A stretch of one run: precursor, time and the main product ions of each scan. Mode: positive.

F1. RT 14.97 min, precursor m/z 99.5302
78.000 5
87.004 100
90.948 9
96.009 50
97.029 4

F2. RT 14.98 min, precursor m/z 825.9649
149.947 8
191.961 8
256.970 14
263.900 24
272.941 10
319.925 7
337.901 13
355.913 8
357.916 10
425.017 7
581.927 16
693.938 19
771.584 7
825.963 100

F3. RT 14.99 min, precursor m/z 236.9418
147.123 14
169.932 88
186.936 35
195.911 18
196.898 13
197.919 12
201.934 16
203.938 30
204.946 22
211.930 12
213.921 100
219.144 12
228.886 16
231.933 48

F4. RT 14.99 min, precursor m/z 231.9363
92.054 15
132.051 9
169.930 10
178.913 10
180.938 13
181.063 13
186.933 10
188.954 11
202.934 12
208.934 17
214.062 18
225.881 11
227.963 20
230.089 100

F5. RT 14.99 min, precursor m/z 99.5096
77.998 3
86.007 10
87.004 100
88.005 5
90.948 21
95.011 5
96.010 70
97.008 5
97.029 4
98.009 5

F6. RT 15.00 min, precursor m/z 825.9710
248.913 8
263.900 7
337.898 7
469.921 7
543.961 4
581.926 15
671.435 5
693.940 6
695.931 5
741.925 5
759.057 5
764.155 5
823.016 5
825.964 100

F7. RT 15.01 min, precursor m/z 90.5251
86.007 4
87.004 100
87.105 3
88.021 9
88.952 3

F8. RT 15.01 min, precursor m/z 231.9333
91.056 8
131.074 8
168.926 23
176.044 17
186.935 18
188.935 9
191.942 8
199.949 9
203.938 8
204.948 22
210.955 9
218.922 9
226.955 22
230.089 100

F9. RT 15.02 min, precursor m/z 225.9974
107.951 28
114.970 53
116.968 28
131.050 30
141.958 96
157.059 30
159.970 100
161.971 40
163.940 87
179.966 41
181.950 68
184.969 44
186.956 97
204.967 51

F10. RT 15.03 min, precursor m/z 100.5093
77.999 5
79.017 4
82.996 4
87.004 100
88.005 12
88.024 14
90.945 7
96.008 75
97.009 11
98.006 3

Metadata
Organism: Citrus sinensis
Instrument: maXis 4G
Preparation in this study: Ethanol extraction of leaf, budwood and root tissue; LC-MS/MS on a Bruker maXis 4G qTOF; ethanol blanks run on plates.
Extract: ethanol
Strain: Hamlin scion
Material: Roots
Study: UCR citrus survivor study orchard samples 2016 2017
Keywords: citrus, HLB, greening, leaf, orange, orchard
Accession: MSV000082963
